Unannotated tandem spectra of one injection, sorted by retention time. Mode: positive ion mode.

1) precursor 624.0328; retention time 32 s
393.9687:3 413.9738:2 455.9865:3 475.9920:4 477.9886:5 540.0046:12 558.0152:4 622.0289:100 624.0341:3

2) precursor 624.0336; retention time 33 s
393.9690:2 455.9877:3 475.9919:3 477.9880:4 540.0052:11 558.0145:4 622.0291:100 624.0339:2

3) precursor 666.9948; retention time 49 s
174.0034:5 269.9530:4 413.9751:5 414.9423:6 477.9894:5 539.9990:11 602.0200:5 622.0259:100 623.0280:20 624.0393:5

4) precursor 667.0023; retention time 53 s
125.0089:6 233.1185:5 289.9345:5 331.9583:6 359.2004:5 475.9860:6 540.0040:7 622.0268:100 623.0273:14 624.0239:11

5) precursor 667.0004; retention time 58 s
135.9877:6 186.9608:7 245.9428:10 384.4011:7 476.0174:6 540.0053:18 622.0271:100 623.0250:18 623.1460:8 624.0289:9

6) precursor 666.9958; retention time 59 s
225.1096:7 416.1500:6 540.0026:10 558.0122:13 564.3849:6 602.0198:7 622.0281:100 623.0300:28 624.0282:8 649.6764:7

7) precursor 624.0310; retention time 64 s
393.9694:3 455.9848:2 475.9924:2 477.9882:4 540.0043:10 558.0139:4 622.0289:100 624.0313:2

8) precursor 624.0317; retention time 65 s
393.9693:3 455.9857:2 475.9901:3 477.9880:5 540.0043:10 558.0140:4 622.0287:100

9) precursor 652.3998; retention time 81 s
129.1037:19 169.1324:22 244.1294:100 310.2137:21 377.1479:16 380.7193:16 397.1396:16 440.2471:18 441.2425:17 512.6608:16

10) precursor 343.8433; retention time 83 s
110.0715:100 120.0789:20 129.1031:47 130.0862:18 147.1142:30 155.0935:22 168.1145:28 195.0721:23 244.1631:22 341.1744:22

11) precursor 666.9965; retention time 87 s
338.6915:10 362.0844:12 395.1022:9 458.2272:11 467.1504:9 479.7361:9 490.5676:9 539.9961:18 622.0239:100 623.0378:11

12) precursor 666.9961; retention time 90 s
152.0596:14 162.1031:14 226.1158:15 268.9951:14 326.1777:19 493.9193:13 541.0093:18 563.1838:13 622.0273:100 623.0200:23

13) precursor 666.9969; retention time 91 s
136.0689:9 230.1100:14 238.1654:10 241.0762:10 244.1693:13 357.6915:14 365.1852:10 622.0284:100 622.0938:11 623.0262:12

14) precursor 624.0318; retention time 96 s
393.9695:3 455.9846:2 475.9919:3 477.9875:4 540.0053:12 558.0138:4 622.0284:100 624.0328:2

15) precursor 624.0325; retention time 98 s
393.9694:3 413.9741:2 455.9868:2 475.9913:3 477.9866:5 540.0043:11 558.0146:3 622.0288:100 624.0324:2

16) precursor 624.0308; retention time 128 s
393.9690:3 413.9750:2 455.9861:2 475.9923:3 477.9877:5 540.0046:11 558.0147:4 622.0289:100 624.0317:2

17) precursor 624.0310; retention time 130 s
393.9690:3 413.9762:2 455.9855:3 475.9906:3 477.9878:5 540.0045:12 558.0144:4 622.0285:100 624.0300:2

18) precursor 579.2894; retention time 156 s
149.0233:14 157.0936:9 297.2367:9 301.1403:100 302.1423:47 303.1395:10 323.2079:11 323.2531:12 327.2322:16 336.1331:9

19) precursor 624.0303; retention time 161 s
327.2277:4 393.9699:3 413.9742:2 455.9864:2 475.9913:3 477.9882:5 540.0051:11 558.0150:5 622.0287:100 624.0326:2

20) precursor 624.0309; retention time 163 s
393.9689:3 413.9745:2 455.9865:2 475.9909:3 477.9873:4 540.0051:10 558.0145:4 622.0291:100 624.0299:2

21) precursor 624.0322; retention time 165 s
393.9701:3 415.9711:2 455.9853:2 475.9925:3 477.9863:5 540.0042:13 558.0139:4 622.0287:100 624.0317:2

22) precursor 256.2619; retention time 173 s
105.0723:8 107.0837:6 130.0890:6 144.1362:10 167.0500:6 167.0731:11 186.1838:5 187.0479:6 254.1866:9 256.2626:100

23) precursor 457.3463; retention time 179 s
125.0579:10 159.0804:10 283.1247:7 287.2401:9 313.0515:9 329.1607:7 337.1786:7 417.2579:7 453.2711:7 457.3481:100

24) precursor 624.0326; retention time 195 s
331.9533:3 393.9687:3 455.9861:4 475.9922:4 477.9881:7 540.0046:13 541.0068:2 558.0168:4 622.0291:100 624.0338:2

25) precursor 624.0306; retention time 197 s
393.9682:4 413.9756:3 415.9712:3 455.9860:4 475.9923:4 477.9877:6 540.0052:14 558.0139:6 622.0289:100 624.0327:3

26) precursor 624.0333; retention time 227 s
393.9700:4 413.9761:2 415.9711:2 455.9856:4 475.9926:3 477.9871:7 540.0055:15 558.0155:5 622.0292:100 624.0319:3

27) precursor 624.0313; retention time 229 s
331.9527:2 393.9691:4 413.9749:3 415.9706:2 455.9857:3 475.9921:4 477.9886:6 540.0049:15 558.0146:5 622.0287:100

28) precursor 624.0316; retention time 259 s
393.9692:3 455.9856:3 475.9914:3 477.9872:5 540.0040:13 558.0139:4 622.0289:100 624.0311:2

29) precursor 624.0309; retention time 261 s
393.9697:3 455.9866:3 475.9916:3 477.9881:5 540.0046:11 558.0142:5 622.0285:100 624.0312:2

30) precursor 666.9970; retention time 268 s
110.0756:18 329.3699:12 400.0684:14 496.0242:11 528.9043:13 551.5832:12 586.3329:12 602.0247:27 622.0251:100 623.0286:23

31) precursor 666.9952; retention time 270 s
130.1071:11 248.8976:10 339.8596:10 349.1699:9 481.0083:9 540.0015:35 602.0209:14 622.0267:100 623.0299:20 666.9911:10

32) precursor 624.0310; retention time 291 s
393.9681:3 455.9870:2 475.9920:3 477.9881:5 540.0042:11 558.0149:4 622.0291:100

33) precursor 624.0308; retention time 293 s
393.9695:3 415.9709:2 455.9851:3 475.9922:3 477.9877:5 540.0045:11 558.0140:4 622.0286:100 624.0319:2

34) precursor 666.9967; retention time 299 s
292.9207:7 459.7816:8 477.9810:11 540.0015:16 540.9854:9 584.9477:7 602.0234:9 622.0268:100 623.0340:16 624.0273:8

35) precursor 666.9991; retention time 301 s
249.8988:14 300.1532:7 333.8182:8 339.1965:8 477.9999:11 540.0069:16 583.5543:8 602.0164:10 622.0292:100 623.0361:18

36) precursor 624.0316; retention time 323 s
393.9692:3 413.9753:2 455.9852:3 475.9911:4 477.9871:5 540.0038:12 558.0137:4 622.0288:100 624.0313:2

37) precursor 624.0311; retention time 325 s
393.9704:3 413.9758:2 455.9863:2 475.9918:3 477.9888:5 540.0042:11 558.0152:3 622.0286:100 624.0322:2

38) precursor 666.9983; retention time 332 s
129.1023:22 244.1256:18 401.7718:16 448.1774:19 463.1805:15 540.0033:16 622.0236:100 623.0279:25 644.2815:16 649.9853:18

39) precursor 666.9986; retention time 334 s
59.9961:14 129.0987:21 207.1161:12 227.0971:12 244.1245:17 265.1282:12 329.9723:12 558.0023:13 622.0233:100 623.0308:26

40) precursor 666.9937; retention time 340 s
84.0788:14 237.8649:17 328.8290:14 330.2688:16 399.2500:14 602.0204:14 607.3546:15 622.0292:100 623.0360:20 631.8401:14

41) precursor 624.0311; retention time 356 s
393.9692:3 415.9712:2 455.9854:3 475.9926:3 477.9876:5 540.0047:13 558.0149:4 622.0290:100 624.0307:2

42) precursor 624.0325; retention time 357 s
393.9682:4 413.9763:2 415.9712:2 455.9863:3 475.9922:4 477.9885:6 540.0048:13 558.0149:5 622.0290:100 624.0342:2

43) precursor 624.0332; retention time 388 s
393.9694:4 413.9755:2 455.9867:3 475.9926:4 477.9874:6 540.0047:14 541.0085:2 558.0163:4 622.0291:100 624.0326:2

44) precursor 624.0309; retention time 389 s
393.9698:3 413.9752:2 455.9861:3 475.9920:4 477.9885:5 540.0049:13 541.0040:2 558.0147:4 622.0286:100 624.0323:2

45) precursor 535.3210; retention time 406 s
160.0797:13 169.1400:12 229.0725:17 241.9936:12 269.0883:12 321.2443:14 337.0327:13 427.1496:13 532.3759:20 535.3170:100

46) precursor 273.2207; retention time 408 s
107.0837:19 143.0835:18 145.1016:14 173.1314:16 189.1292:18 190.1652:18 199.1501:16 230.1636:25 271.2076:28 273.2170:100

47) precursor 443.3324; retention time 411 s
105.9851:6 153.0048:7 163.1171:7 189.0842:8 236.0505:7 251.2425:9 266.0679:10 331.2231:7 382.2765:7 443.3321:100

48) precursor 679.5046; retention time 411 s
305.2433:15 349.2328:3 349.2725:8 350.2684:3 351.2492:100 352.2526:21 353.1736:2 353.2530:5

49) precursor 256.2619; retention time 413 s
97.0635:7 102.0908:14 103.0871:7 128.0498:9 130.1260:7 145.1421:16 155.0869:7 165.0700:7 176.1523:8 256.2625:100

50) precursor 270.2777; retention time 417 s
105.0692:45 137.0957:49 157.0998:44 163.1156:36 163.1476:50 189.1316:43 201.1653:76 215.1400:87 258.1984:100 270.2773:90

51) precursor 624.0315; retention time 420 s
393.9698:3 413.9756:2 455.9852:3 475.9924:3 477.9884:5 540.0038:13 558.0154:4 622.0287:100 624.0328:2

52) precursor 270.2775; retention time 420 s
95.0857:39 121.1005:43 149.0962:42 159.1139:41 172.1247:38 175.1478:45 176.1223:40 201.1667:47 258.1981:100 270.2790:92

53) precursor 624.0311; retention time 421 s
393.9689:3 413.9744:3 415.9727:2 455.9860:3 475.9915:4 477.9885:6 540.0042:13 558.0153:4 622.0282:100 624.0347:3

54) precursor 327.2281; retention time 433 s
111.0750:9 124.1130:10 215.8887:12 249.1334:12 251.1423:10 279.0729:15 282.1195:9 307.0914:11 325.1849:10 327.2264:100

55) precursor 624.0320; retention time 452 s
331.9518:2 393.9706:4 413.9750:2 455.9851:3 475.9922:3 477.9879:7 540.0048:13 558.0143:5 622.0289:100 624.0340:3

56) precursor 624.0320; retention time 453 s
331.9539:3 393.9698:4 413.9775:3 455.9860:3 475.9918:4 477.9887:6 540.0055:15 558.0150:5 622.0292:100 624.0321:3

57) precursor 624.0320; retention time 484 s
331.9542:2 393.9688:3 413.9756:2 455.9850:3 475.9942:3 477.9874:5 540.0044:14 558.0134:4 622.0289:100 624.0316:2

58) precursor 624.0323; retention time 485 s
393.9698:3 413.9767:2 415.9702:3 455.9862:3 475.9911:3 477.9867:5 540.0046:11 558.0137:4 622.0292:100 624.0323:2

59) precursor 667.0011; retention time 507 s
110.0701:8 163.1299:9 432.2099:9 457.2666:8 477.9783:8 547.2555:8 558.0306:8 602.0104:9 622.0264:100 623.0286:13

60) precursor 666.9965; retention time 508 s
202.1236:9 312.7740:10 342.9082:10 365.7477:11 396.0397:9 540.0052:10 541.0190:9 602.0110:10 622.0295:100 623.0381:10

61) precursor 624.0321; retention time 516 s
393.9684:3 413.9754:2 415.9712:2 455.9853:3 475.9913:3 477.9875:5 540.0049:11 558.0153:3 622.0288:100 624.0311:2

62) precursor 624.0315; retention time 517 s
393.9691:3 413.9764:2 455.9850:3 475.9920:3 477.9886:5 540.0054:11 558.0151:4 622.0292:100 624.0314:2

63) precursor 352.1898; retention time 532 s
211.0177:20 223.0218:28 224.9964:20 255.0397:19 267.0796:51 268.0800:22 285.0885:100 286.0880:24 311.0634:22 329.0759:24

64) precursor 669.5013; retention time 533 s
331.2194:10 362.9171:8 403.1517:8 477.9752:11 511.7568:8 540.0074:12 602.0235:19 603.0309:9 622.0242:100 623.0276:16

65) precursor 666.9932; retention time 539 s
165.0726:5 235.1138:6 288.9438:5 393.9581:7 415.9731:9 540.0104:16 602.0148:16 622.0267:100 623.0251:21 624.0367:6

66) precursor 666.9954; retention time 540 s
276.8916:7 331.9507:8 419.0627:9 475.9920:9 539.9963:11 544.8538:7 558.0108:14 622.0273:100 623.0389:19 624.0204:8

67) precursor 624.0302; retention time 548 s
393.9692:3 413.9746:2 455.9856:2 475.9918:4 477.9867:6 540.0047:11 558.0139:5 622.0286:100 624.0305:3

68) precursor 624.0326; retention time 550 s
393.9705:4 415.9710:2 455.9851:2 475.9921:3 477.9886:5 540.0045:12 558.0157:5 622.0291:100 624.0303:2

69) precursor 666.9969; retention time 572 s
130.0995:14 162.0552:12 173.0898:13 187.0779:13 296.1686:14 340.6811:12 431.6646:12 573.3101:16 593.3044:12 622.0275:100

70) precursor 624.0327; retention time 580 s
393.9688:3 413.9759:2 455.9856:3 475.9929:3 477.9885:5 540.0043:12 558.0144:4 622.0289:100

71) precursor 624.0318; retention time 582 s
393.9697:3 413.9763:2 455.9864:3 475.9921:3 477.9888:5 540.0051:11 558.0155:4 622.0291:100

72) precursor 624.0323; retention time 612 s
393.9698:3 413.9751:3 415.9709:2 455.9870:2 475.9922:2 477.9884:5 540.0051:11 558.0162:4 622.0291:100 624.0317:2

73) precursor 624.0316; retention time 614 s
393.9702:3 413.9761:3 415.9730:3 455.9874:3 475.9911:4 477.9890:7 540.0054:13 558.0142:5 622.0287:100 624.0343:3

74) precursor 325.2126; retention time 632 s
95.0891:19 97.1019:21 106.0732:21 126.1653:19 173.0925:19 184.9823:21 192.0782:19 192.1057:22 267.0642:19 325.2127:100

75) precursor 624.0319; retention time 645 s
393.9694:3 475.9904:2 477.9870:5 540.0037:11 558.0133:3 622.0287:100 624.0312:2

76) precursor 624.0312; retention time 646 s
393.9698:3 455.9856:2 475.9922:3 477.9873:5 540.0044:11 558.0144:4 622.0285:100 624.0312:2

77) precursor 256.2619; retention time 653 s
116.1101:14 139.1139:14 142.1167:11 164.1213:12 170.0279:11 185.0902:11 185.1281:14 213.1062:11 246.7915:11 256.2645:100

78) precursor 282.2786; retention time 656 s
134.0954:65 135.1193:77 145.1005:80 147.0806:60 149.0190:100 161.1354:64 183.1144:62 187.1153:72 197.1340:62 199.1470:67

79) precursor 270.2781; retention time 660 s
97.0640:30 111.0795:66 131.0836:31 145.1018:31 149.0946:30 188.1174:33 201.1608:61 203.1352:39 258.1982:75 270.2788:100

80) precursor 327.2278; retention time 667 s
82.8892:9 110.0382:9 111.0434:10 135.1122:9 149.0210:8 155.0648:9 173.1526:9 200.1531:9 241.8641:9 327.2292:100

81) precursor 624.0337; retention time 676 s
331.9545:3 393.9696:4 413.9779:2 455.9879:4 475.9923:4 477.9883:7 540.0043:14 558.0157:5 622.0287:100 624.0319:3

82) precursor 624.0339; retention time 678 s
331.9523:3 393.9718:4 415.9699:3 455.9866:3 475.9945:5 477.9875:6 540.0043:13 558.0154:5 622.0289:100 624.0299:2

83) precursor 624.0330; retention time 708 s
331.9521:3 393.9690:4 413.9763:3 455.9865:3 475.9931:4 477.9882:6 540.0057:15 558.0143:5 622.0288:100 624.0323:3

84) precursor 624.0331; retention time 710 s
331.9519:2 393.9685:4 413.9756:2 455.9869:3 475.9926:4 477.9882:6 540.0051:13 558.0139:5 622.0292:100 624.0344:3

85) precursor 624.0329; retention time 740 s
331.9532:2 393.9689:3 413.9768:2 455.9867:3 475.9921:3 477.9890:5 540.0048:13 558.0150:4 622.0292:100 624.0334:3

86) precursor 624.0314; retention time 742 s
393.9692:4 413.9757:2 415.9705:2 455.9845:2 475.9919:3 477.9884:5 540.0052:11 558.0145:4 622.0289:100 624.0314:2

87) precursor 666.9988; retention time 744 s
171.1027:13 200.1360:13 229.1498:15 394.0640:13 396.8547:12 517.4700:14 540.0058:24 621.9016:13 622.0308:100 623.0232:26

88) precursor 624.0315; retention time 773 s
331.9523:2 393.9692:4 413.9746:2 455.9852:3 475.9916:3 477.9875:5 540.0048:11 558.0144:4 622.0290:100 624.0333:2

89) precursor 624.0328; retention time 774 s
393.9697:3 413.9760:2 455.9859:3 475.9925:3 477.9865:5 540.0043:12 558.0165:4 622.0292:100 624.0311:2

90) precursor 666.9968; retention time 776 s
99.9588:7 399.2540:9 483.1161:7 531.2157:7 540.0071:12 602.0186:15 622.0308:100 622.1158:8 623.0204:14 646.9842:8

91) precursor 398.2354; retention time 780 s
113.9634:13 115.9586:100 133.9690:22 247.9329:14 248.9803:13 271.9344:9 285.9494:10 331.9530:12 393.9722:13 395.9692:9

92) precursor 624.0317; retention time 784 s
393.9705:3 413.9734:2 415.9716:2 455.9864:3 475.9913:3 477.9886:5 540.0046:12 558.0157:5 622.0295:100 624.0319:2

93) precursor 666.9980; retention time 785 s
204.9736:6 222.9855:6 477.9836:8 540.0067:7 558.0226:10 602.0210:6 602.0923:6 622.0275:100 623.0325:12 624.0294:15

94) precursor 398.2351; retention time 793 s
115.9592:100 129.1073:13 133.9707:29 229.9202:17 254.9217:12 271.9298:13 295.9731:15 316.9860:20 393.9661:17 395.9635:19

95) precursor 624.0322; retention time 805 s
393.9697:3 413.9756:2 455.9860:3 475.9928:3 477.9875:5 540.0048:11 558.0153:4 622.0288:100 624.0324:2

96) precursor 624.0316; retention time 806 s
393.9695:4 413.9752:2 415.9715:2 455.9854:2 475.9919:3 477.9887:5 540.0044:12 558.0151:4 622.0287:100 624.0301:3

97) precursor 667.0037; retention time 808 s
219.1523:9 228.1411:9 274.1038:12 306.8958:11 331.1798:12 540.7277:10 558.0026:10 602.0247:9 622.0280:100 623.0357:27

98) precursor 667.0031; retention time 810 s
282.9072:11 380.1343:12 427.2117:12 475.9865:11 540.0056:14 581.8705:15 585.7657:11 602.0175:15 622.0270:100 623.0276:12

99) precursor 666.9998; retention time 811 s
110.0710:12 130.0499:12 136.0749:13 229.1463:17 329.9510:14 528.7402:13 580.7538:12 620.1086:12 622.0247:100 623.0286:26

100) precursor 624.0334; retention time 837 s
393.9696:3 413.9748:2 415.9709:2 455.9857:3 475.9926:3 477.9877:5 540.0047:13 558.0145:4 622.0291:100 624.0323:2

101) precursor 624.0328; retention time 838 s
393.9688:3 413.9766:2 415.9707:2 455.9856:3 475.9911:3 477.9872:6 540.0049:13 558.0141:4 622.0286:100 624.0330:2

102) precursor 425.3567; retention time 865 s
114.0909:16 169.1275:15 173.1371:13 183.0842:19 186.9858:16 237.1119:13 297.1756:14 324.3269:19 371.1663:13 425.3588:100

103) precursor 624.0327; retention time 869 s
289.9422:2 331.9540:2 393.9691:3 413.9751:3 455.9858:3 475.9922:4 477.9886:5 540.0043:12 558.0146:4 622.0287:100

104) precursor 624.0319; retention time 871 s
331.9511:2 393.9696:4 415.9703:3 455.9853:3 475.9922:3 477.9882:6 540.0045:14 558.0165:4 622.0284:100 624.0323:3

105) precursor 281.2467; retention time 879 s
93.0673:11 109.0998:13 121.0312:11 129.0890:7 149.0236:100 150.0251:19 150.0516:7 153.1279:8 191.1729:7 220.1245:9

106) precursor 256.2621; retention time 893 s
102.0926:25 116.1038:10 158.1517:25 181.1551:9 183.1134:9 187.1213:11 197.1189:9 200.1613:9 228.1803:9 256.2619:100

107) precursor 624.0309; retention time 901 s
393.9701:3 413.9750:2 415.9703:2 455.9843:3 475.9920:3 477.9876:5 540.0049:12 541.0069:2 558.0151:6 622.0285:100

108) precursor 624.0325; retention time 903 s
393.9694:3 413.9749:2 455.9860:3 475.9924:4 477.9883:6 540.0042:13 541.0046:2 558.0143:4 622.0284:100 624.0306:2

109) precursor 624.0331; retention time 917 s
351.9587:2 393.9688:6 415.9702:3 455.9866:3 475.9929:4 477.9873:8 540.0045:18 558.0150:7 622.0293:100 624.0319:3

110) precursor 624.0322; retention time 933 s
331.9535:2 393.9706:4 413.9767:3 455.9856:3 475.9916:3 477.9883:6 540.0055:13 558.0165:4 622.0291:100 624.0311:3

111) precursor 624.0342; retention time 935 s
331.9536:2 393.9693:4 455.9868:4 475.9933:3 477.9879:7 540.0042:14 558.0168:5 622.0292:100 624.0325:2

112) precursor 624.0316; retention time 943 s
393.9703:4 413.9768:2 415.9706:2 455.9874:4 475.9925:4 477.9889:6 540.0054:15 558.0167:4 622.0294:100 624.0324:3

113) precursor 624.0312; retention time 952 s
393.9690:4 415.9709:3 455.9871:3 475.9941:3 477.9871:7 540.0047:14 541.0082:3 558.0140:4 622.0292:100 624.0320:3

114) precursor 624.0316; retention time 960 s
393.9694:2 455.9870:3 475.9904:3 477.9871:5 540.0046:12 558.0150:5 622.0291:100 624.0330:3

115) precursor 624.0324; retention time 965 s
393.9703:3 413.9768:3 415.9700:2 455.9852:2 475.9933:3 477.9883:5 540.0051:16 558.0159:4 622.0291:100 624.0327:2

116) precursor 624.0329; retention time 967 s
393.9690:3 413.9766:2 415.9715:2 455.9855:2 475.9901:3 477.9877:5 540.0042:12 558.0137:5 622.0286:100 624.0323:3

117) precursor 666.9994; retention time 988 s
259.1438:11 281.1183:12 429.0790:12 490.0751:11 539.8730:12 540.0196:15 572.2920:11 602.0215:13 622.0241:100 623.0275:29

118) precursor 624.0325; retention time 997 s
393.9693:3 415.9716:2 455.9858:3 475.9916:3 477.9872:5 540.0045:12 558.0159:4 622.0288:100 624.0312:2

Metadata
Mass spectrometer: maXis
Sample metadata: run type: blank
Title: Cave Bacteria Metabolic Profiling
